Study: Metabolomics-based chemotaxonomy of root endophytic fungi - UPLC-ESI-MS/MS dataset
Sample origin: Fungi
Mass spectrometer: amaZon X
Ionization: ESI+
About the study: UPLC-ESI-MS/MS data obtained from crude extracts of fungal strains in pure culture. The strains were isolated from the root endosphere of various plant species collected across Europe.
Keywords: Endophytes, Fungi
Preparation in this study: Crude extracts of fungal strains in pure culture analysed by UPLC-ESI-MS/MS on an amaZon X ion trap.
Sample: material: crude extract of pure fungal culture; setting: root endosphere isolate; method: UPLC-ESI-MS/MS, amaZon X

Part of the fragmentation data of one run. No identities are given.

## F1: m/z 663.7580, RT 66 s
**major [over 25%]** 495.1870 549.2447 551.2861 552.4078 607.3271
**moderate [5 to 25%]** 325.3970 336.1573 360.1156 449.1409 492.0842 496.1523 497.2884 545.1780 589.6467 602.2795 608.2939 608.9987 622.5850 630.6789
**minor [up to 5%]** 236.0849 382.9594 450.2331 495.4043 508.5853 550.2891 553.3429 565.9602 574.8669 578.0945 598.9592 602.0455 608.5149 616.5803 619.7723 640.2738 646.1807

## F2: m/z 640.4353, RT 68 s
**major [over 25%]** 196.0817 214.0818 621.0444 623.2377
**moderate [5 to 25%]** 215.1657 260.0219 313.9296 358.9906 380.7721 404.2719 416.0588 427.2184 450.6781 457.1781 468.8656 527.2737 528.2344 563.0537 565.8971 575.8370 579.7720 581.0588 585.4597 590.4287 593.4742 593.8300 595.6648 605.8093 612.1424 612.3383 614.4282 617.9908 622.0887 622.7515 637.6155 640.4324

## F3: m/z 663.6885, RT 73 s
**major [over 25%]** 549.2764 551.2292 552.2704 607.2769
**moderate [5 to 25%]** 334.1252 336.1013 337.1290 474.0843 495.2694 496.1851 551.5221 553.3342 601.0450 606.7721 607.9011 608.3820 609.3073 626.1180 629.0889 646.1469 647.1491 654.3551
**minor [up to 5%]** 282.1469 318.0970 353.2720 366.8343 492.6670 552.6791 565.6885 588.2429 599.0765 600.8058 601.3930 633.6784 645.2301 650.1157

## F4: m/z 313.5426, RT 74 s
**major [over 25%]** 296.3196
**moderate [5 to 25%]** 108.1154 112.0213 123.0758 125.0767 140.9907 145.0219 159.1269 172.0843 187.1972 215.0927 219.1887 227.9283 237.9285 238.8333 239.0668 252.8033 254.0533 256.1781 267.8970 277.2098 283.1154 285.1010 293.8498 294.9281 296.7448 297.2527
**minor [up to 5%]** 111.0532 188.9906 210.9904 227.2141 237.2407 257.1533 268.1668 270.0842 293.0844

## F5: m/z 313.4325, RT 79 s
**major [over 25%]** 123.0220 129.1470 172.1432 191.0532 245.1159 257.0555 295.2269 296.1540
**moderate [5 to 25%]** 103.0222 109.0252 125.0164 135.1768 137.0883 138.0531 151.1467 157.1422 172.9275 189.0503 191.9910 200.1776 209.0208 215.0844 239.2721 250.0218 254.1157 255.1168 267.1467 268.2403 277.1152 294.0219 294.3075 296.8885
**minor [up to 5%]** 119.0790

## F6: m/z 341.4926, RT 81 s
**major [over 25%]** 109.0999 113.0740 121.1469 138.1157 151.1749 163.0530 168.9904 190.1781 234.1157 249.0533 255.0549 265.8969 285.0840 295.1293 297.1630 300.9904 305.0841 314.1165 323.1469 324.3862 325.0842
**moderate [5 to 25%]** 111.1448 123.0523 143.1450 165.1107 213.1773 231.0836 258.0831 285.2879 318.7729 322.0842 322.3106 323.3477 324.1475 325.8343

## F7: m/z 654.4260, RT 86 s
**major [over 25%]** 196.0132 213.9846 216.9907 267.0844 334.0842 497.9280 539.4594 541.3776 562.1482 589.8381 591.8683 594.1887 611.6248 616.1780 626.2947 632.7092 635.0993 639.3342 647.1163
**moderate [5 to 25%]** 185.0846 196.2515 211.1292 276.8655 281.0219 338.0847 361.2392 372.0553 407.8687 470.0222 500.7407 526.2731 541.1978 546.0214 595.6151 606.7723 627.3965

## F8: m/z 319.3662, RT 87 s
**major [over 25%]** 230.9419 283.0762 301.0992 302.0118
**moderate [5 to 25%]** 156.1129 159.0533 177.1472 181.0228 192.0845 205.0219 213.0531 217.0249 231.8920 250.8347 257.1073 265.9904 267.0720 270.0531 272.1794 273.0721 275.1178 284.0832 289.7386 290.0716 300.1920 301.7736 303.0222
**minor [up to 5%]** 167.0216 187.1093 193.0528 217.9595 248.9592 251.0309 255.1833 271.1153 304.9942

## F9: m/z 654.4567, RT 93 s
**major [over 25%]** 196.1419 210.1073 214.2677 223.9908 228.0917 315.1260 436.1157 441.1923 525.3683 539.2435 563.8344 590.9960 635.8857
**moderate [5 to 25%]** 197.0843 213.9596 223.0538 246.1466 310.0250 311.1282 335.1184 345.0372 357.2177 396.3234 423.8030 476.2108 520.2096 521.3347 525.1794 526.1468 541.2401 559.5530 565.3344 571.8967 612.8840 627.4040 636.8384

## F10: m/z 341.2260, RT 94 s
**major [over 25%]** 123.0675 155.0217 265.0571 265.2404 282.2377 283.1782 296.0583 297.1154 304.1860 304.3359 321.1473 322.2875 329.9616
**moderate [5 to 25%]** 109.1465 121.0514 139.1155 151.0832 172.9898 178.9896 211.9802 234.0516 243.2094 246.0522 247.0244 261.9589 263.8343 293.9923 296.3219 299.0840 303.1778 305.1157 312.2272 318.9932 323.7542 324.3054 331.9139

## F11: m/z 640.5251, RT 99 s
**major [over 25%]** 196.1095 214.1054 428.2369 593.8453
**moderate [5 to 25%]** 247.1777 292.0843 325.0216 339.0926 344.9286 353.1781 357.0844 427.2734 430.2412 442.1783 469.3979 504.8679 508.7409 527.2445 528.3031 535.7722 576.5554 579.1470 582.1780 592.7996 594.8341 595.0917 602.9587 603.7105 606.0846 607.0222 610.8286 611.9602 614.1164 623.1743 628.9600 635.9297

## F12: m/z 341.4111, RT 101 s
**major [over 25%]** 123.0840 212.0843 223.1878 242.3029 265.9907 266.3072 285.1918 296.1242 313.0219 322.1344 324.0532 330.7413 339.7408
**moderate [5 to 25%]** 164.1155 167.0219 173.0843 177.0215 214.0840 235.9597 238.1158 241.3034 248.1920 265.2283 268.0529 273.2398 280.0521 286.3032 287.0215 297.2089 300.0831 312.1158 323.0841 325.9272 327.1157 339.0558
**minor [up to 5%]** 133.1737

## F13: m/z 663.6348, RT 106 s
**major [over 25%]** 551.3165 552.2446 607.3585
**moderate [5 to 25%]** 336.1280 337.0688 358.1157 449.3132 495.2609 496.2772 497.2303 549.1415 549.3448 550.2681 550.8575 551.7240 553.2208 562.0529 582.9615 608.4086 618.5236 632.7130 644.5242 644.8987 647.4321 648.3969 655.3343
**minor [up to 5%]** 229.0844 494.9286 556.1472 572.3149 576.5856 591.0216 609.2096 616.8511 617.7374 637.9291

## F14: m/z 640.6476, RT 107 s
**major [over 25%]** 196.0867 197.1367 214.0417 310.0844 409.1781 487.9915 527.2708 528.3419 567.9906 577.0680 593.9413 613.1934 618.0849 621.8261 622.2036 631.2130
**moderate [5 to 25%]** 214.9283 295.0887 314.2727 315.0532 403.3654 427.1419 571.0858 578.8973 579.0398 579.3391 585.5656 594.7103 596.0226 598.2209 598.9904 599.3981 603.1565 603.5240 614.9642 616.7797

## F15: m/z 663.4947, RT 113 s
**major [over 25%]** 495.2256 549.2362 551.2320 552.1373 607.2764 607.4357 608.2433
**moderate [5 to 25%]** 331.8343 336.0491 337.1788 368.0236 421.3034 449.1478 494.8835 496.1430 497.0581 497.4301 503.0530 532.1780 552.3573 553.2107 555.1421 602.2977 608.4626 616.0635 632.3971 643.7549 646.1136 655.4595
**minor [up to 5%]** 330.1155 449.2335 533.8983 552.8050 600.6798 625.7722 626.2415

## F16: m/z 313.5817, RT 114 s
**major [over 25%]** 123.0567 134.9905 275.9907 295.1256 296.3051
**moderate [5 to 25%]** 116.0843 125.0528 145.0522 149.1218 157.0217 163.0530 169.1153 172.2092 190.0838 211.0698 214.8654 218.9277 225.1468 239.1490 242.9594 251.9333 255.9904 257.9584 258.2554 267.1779 268.0596 269.0486 269.8957 271.1470 277.1779 284.9281 286.7414 290.2796 291.1157 297.0530 306.6757

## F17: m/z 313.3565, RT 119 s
**major [over 25%]** 109.1041 111.1475 125.0844 152.0531 162.9593 172.1133 239.0531 257.2373 278.0250 285.8345 287.2094 293.9257 295.1093 296.2322
**moderate [5 to 25%]** 156.9592 166.0835 171.1143 205.0815 223.9902 225.0518 229.1466 249.1474 268.1458 277.1454 297.0513
**minor [up to 5%]** 165.1359 243.2042 294.0938

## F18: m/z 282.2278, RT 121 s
**major [over 25%]** 170.0695 247.2350 263.1689 265.1608
**moderate [5 to 25%]** 113.0843 121.1593 123.1645 149.1760 153.1113 163.1156 163.9905 175.9593 183.1781 209.7772 212.1470 221.2090 239.0219 245.1156 248.3029 266.0890 276.2105
**minor [up to 5%]** 109.1347 111.1028 139.0520 148.9577 176.9592 180.0214 191.1774 261.9587 263.9663

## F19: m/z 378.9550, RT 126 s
**major [over 25%]** 117.1466 135.1570 145.0354 149.1085 157.0236 170.1781 173.1155 185.1772 187.1470 198.9906 200.2088 201.0991 209.0532 213.1038 215.1150 246.9907 249.9744 251.0862 252.1722 253.1693 254.1945 255.0211 267.2109 268.1595 283.0530 295.1740 297.1188 307.3010 311.2093 324.2722 333.1728 334.0758 363.3143
**moderate [5 to 25%]** 147.0843 296.9284 361.1292

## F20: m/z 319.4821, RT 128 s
**major [over 25%]** 230.9718 283.0547 301.0950
**moderate [5 to 25%]** 156.1469 175.8968 177.0533 180.9283 191.1468 205.0309 206.0531 214.9903 216.1156 217.0606 232.9596 249.0434 257.0784 265.0204 275.0843 282.3470 288.2147 300.1188 301.9461
**minor [up to 5%]** 167.1461 181.1310 212.2088 228.9911 231.8653 234.2085 238.0218 244.8968 252.9910 261.0215 266.9988 268.0213 273.1765 283.3263

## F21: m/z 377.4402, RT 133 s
**major [over 25%]** 105.0502 183.0532 197.0484 249.0394 251.1089 252.0768 253.1337
**moderate [5 to 25%]** 129.1078 142.9803 144.9073 148.0841 153.0401 155.0345 156.9415 171.1689 207.1154 208.0211 210.1156 225.1760 226.2273 237.0219 244.3029 255.0528 265.1026 266.1469 290.0846 297.9442 315.1160 330.0217 333.1783 334.2097 351.0420 355.1469 358.9915 360.2719 361.1154

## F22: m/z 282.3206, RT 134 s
**major [over 25%]** 247.1903 265.2741
**moderate [5 to 25%]** 121.0786 129.0842 142.1393 147.0532 149.9902 151.0833 153.0532 163.1437 167.1155 175.1322 177.0375 191.2090 193.2094 203.9909 208.9875 226.9591 244.0225 259.7403 263.2146 263.9900 266.2483
**minor [up to 5%]** 112.8901 125.0198 127.0207 128.1590 133.0154 140.8950 157.0526 180.0842 211.1153 220.2086 240.0831 241.0843 245.1801

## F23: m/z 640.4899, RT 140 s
**major [over 25%]** 196.0608 197.0903 214.2459 268.0453 312.6947 368.3657 368.8654 427.1434 442.4921 505.5235 527.1793 573.0208 589.4200 603.1159 612.1156 621.7869
**moderate [5 to 25%]** 186.1030 314.0926 330.7094 364.9637 416.9911 425.0854 444.9287 500.0527 538.6155 547.9906 555.4285 594.9764 600.2405 603.8668 605.1154 621.1160 623.6955 625.0073 631.5851 638.9590

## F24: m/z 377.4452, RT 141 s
**major [over 25%]** 159.1813 171.0282 197.0322 249.0217 251.1588
**moderate [5 to 25%]** 142.1153 157.0932 161.1743 195.1254 196.0801 198.2165 199.0019 213.1781 224.1470 240.0845 250.1154 252.1726 253.1167 275.1783 291.1145 293.1878 306.1466 309.1467 316.2407 321.2477 332.0845 333.2093 338.0254 357.9890 359.1467 369.3707
**minor [up to 5%]** 117.0843 155.0378 335.0842 336.1155 359.9589

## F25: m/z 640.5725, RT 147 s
**major [over 25%]** 196.0991 214.0428 527.2954 575.8969 617.1784
**moderate [5 to 25%]** 197.0576 197.9277 215.2003 256.0532 259.9284 291.9908 310.1165 341.1152 415.3966 476.9283 496.2719 506.4593 527.6251 528.1468 553.8668 567.3040 578.3818 584.0014 593.3388 602.7156 604.2404 612.2722 616.9938 620.8654 621.5532 622.8970 623.1650 623.4421 623.9680 625.1795 637.0847

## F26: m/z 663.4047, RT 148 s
**major [over 25%]** 495.2118 549.2709 551.2560 552.2292 607.3928 608.3221
**moderate [5 to 25%]** 198.0841 218.1920 315.9605 336.0774 420.0218 433.8141 435.3970 449.0848 450.3030 485.0533 489.5529 496.3318 529.8973 550.2321 551.9283 553.5557 564.1467 584.1466 588.8655 590.3030 591.2422 600.5878 603.0844 626.8857 628.0891 641.3970 645.1187 645.6154 653.1155
**minor [up to 5%]** 617.5219

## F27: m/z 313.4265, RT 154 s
**major [over 25%]** 296.3272 311.2828
**moderate [5 to 25%]** 110.1460 114.0218 151.0537 203.0451 207.1668 208.8965 212.1780 214.9586 221.1391 225.1161 228.2397 229.0475 239.2407 240.1780 247.0232 252.0219 257.2470 267.0971 268.0219 277.1236 286.1472 295.1040 296.9967 305.1168
**minor [up to 5%]** 149.0832 173.1104 189.1332 198.9587 200.9268 223.1147 267.2843 295.9619

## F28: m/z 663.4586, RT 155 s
**major [over 25%]** 495.2150 551.2402 552.4277 607.2572 607.5212 608.3252
**moderate [5 to 25%]** 322.8032 333.0294 334.1231 337.0698 343.4018 407.1786 449.1234 496.1611 545.4119 549.2141 550.3702 551.3497 551.5764 600.0434 630.4915 636.4594 644.9649 646.2050 646.7408 653.0539 653.6161 656.1561
**minor [up to 5%]** 383.3030 477.2069 550.1471 589.9282 591.3967 617.9250 640.1191 644.7654

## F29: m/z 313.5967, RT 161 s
**major [over 25%]** 277.2730 296.2336
**moderate [5 to 25%]** 101.0529 109.1236 164.0840 164.9056 165.0569 169.0298 172.1631 192.0225 196.0218 219.1156 228.0839 229.2405 239.0907 252.0534 256.1774 257.1588 269.1140 282.1154 296.7420
**minor [up to 5%]** 171.1149 201.1461 204.9589 285.0204 290.8331 295.7735 297.1429 310.7705

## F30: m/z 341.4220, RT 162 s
**major [over 25%]** 127.0271 137.1573 217.1468 224.2713 243.0547 311.9598 315.1782 322.0669 323.9780 325.1133
**moderate [5 to 25%]** 139.1151 151.1781 178.1155 261.9287 267.3317 282.8340 304.9587 314.7712 318.9581 320.1188 323.0844 324.2227 326.1779 327.0833

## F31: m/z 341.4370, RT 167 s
**major [over 25%]** 123.1151 198.9906 227.1781 233.1467 236.1468 241.9282 258.7410 272.9594 297.1153 312.0842 313.1782 317.7714 321.8680 323.2136 329.1785
**moderate [5 to 25%]** 109.1139 157.0794 197.0518 206.0530 230.0533 249.2367 281.1135 296.2697 298.1149 298.9284 311.0484 314.1452 320.9224 322.9902 324.1428 325.3594

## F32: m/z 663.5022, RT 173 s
**major [over 25%]** 495.1960 496.1961 549.2823 551.2834 552.2763 607.2135 607.4240
**moderate [5 to 25%]** 236.0219 301.8078 335.1711 336.2147 337.1469 354.1159 419.2093 449.1366 464.1287 493.9906 495.9956 497.4597 546.8853 550.1869 551.8954 561.8685 593.7438 600.0391 601.7405 607.6354 608.2068 608.3831 623.4911 639.3357 644.4293 644.8101 647.2416 650.0537 655.3345

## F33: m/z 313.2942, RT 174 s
**major [over 25%]** 145.0000 176.9854 188.0260 257.1797 294.1155 295.0742 295.9598 296.2816
**moderate [5 to 25%]** 109.1155 110.1265 163.0531 175.9339 177.9263 213.2711 219.0844 244.2714 248.8656 255.0844 255.7364 266.0691 268.2406
**minor [up to 5%]** 119.0519 195.9887 255.9991 256.9579 267.1328

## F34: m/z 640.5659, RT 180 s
**major [over 25%]** 196.0538 197.1176 214.1580 427.2088 454.8348 528.2214 544.1432 549.9514 564.0532 610.9679
**moderate [5 to 25%]** 275.0221 290.0880 314.2696 316.3362 337.7093 359.3140 378.1466 416.8674 419.0533 486.7114 498.1780 527.3900 533.3380 540.6205 541.6800 544.7129 553.0219 554.8656 566.2405 571.9606 586.7727 587.7722 604.8668 605.1930 609.6776 611.6342

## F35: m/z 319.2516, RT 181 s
**major [over 25%]** 230.9855 283.1179 301.0697
**moderate [5 to 25%]** 133.0533 137.1781 187.0219 189.0531 194.8664 217.1365 218.0199 239.1468 253.1154 255.0270 259.9906 262.0221 266.9493 273.0318 282.3024 284.1182 287.0764 298.0490 299.9864 300.1470 302.2313
**minor [up to 5%]** 169.0532 192.8951 199.1776 202.0831 257.0847 290.0217 296.7724 317.3649

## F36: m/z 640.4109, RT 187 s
**major [over 25%]** 186.0220 195.9681 196.1202 196.9969 197.2164 214.0105 310.2301 363.0219 427.0715 428.1752 445.0589 488.9295 515.7404 534.9597 542.5868 567.4280 575.6521 576.1488 577.0209 577.9855 578.2749 593.2095 601.3346 605.6754 608.8969 612.1613 612.7098 621.8991 635.2091
**moderate [5 to 25%]** 338.8967 397.0223 528.1781 548.1465 554.9905 576.8051 595.9906

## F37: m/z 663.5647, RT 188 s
**major [over 25%]** 495.2247 496.2356 551.2758 552.2084 607.3921 608.3430
**moderate [5 to 25%]** 314.1154 332.1927 336.2050 339.2410 345.0220 359.9905 406.7717 449.2412 497.2248 498.1171 549.2139 549.4073 550.8943 551.8997 571.9940 595.3030 601.0508 617.7158 618.1605 619.2502 626.9758 628.0375 643.7390 644.0540 645.1725 646.3643
**minor [up to 5%]** 486.8980 597.8973 606.1473 625.7715

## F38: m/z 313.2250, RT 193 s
**major [over 25%]** 176.1469 237.0223 257.0219 267.2718 296.2881
**moderate [5 to 25%]** 109.0153 111.1153 116.1470 123.0826 142.9282 145.0406 153.1447 159.0211 167.1157 168.9903 187.9887 189.0689 226.0208 237.2519 249.0531 269.1518 269.9908 271.1465 280.0846 288.0520 294.2719 297.1768 297.7708 310.9591
**minor [up to 5%]** 177.9276 229.9224 296.8372

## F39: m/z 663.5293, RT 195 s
**major [over 25%]** 495.2746 551.2496 552.2667 607.2922
**moderate [5 to 25%]** 218.1089 334.0847 336.0807 337.0875 449.1487 496.1723 549.2037 549.4102 550.2617 561.0217 599.7104 601.9572 606.8467 608.2628 618.6579 623.9636 624.8666 625.7724 626.8443 627.1507 644.1807 659.6158
**minor [up to 5%]** 426.1469 443.0544 550.0304 550.7729 553.2883 561.9285 563.0535 589.9316 614.0220 620.2402

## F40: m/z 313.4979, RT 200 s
**major [over 25%]** 145.0605 268.9902 295.9089 296.2697
**moderate [5 to 25%]** 107.0817 118.0847 123.0840 124.9906 171.0211 175.0219 176.8680 226.1779 230.7727 239.3029 251.0218 252.0845 256.1156 267.1762 277.2093 288.8651 292.9596 294.1457 294.9312 298.7837
**minor [up to 5%]** 177.0343 187.8651 200.1132 282.1154 295.0931
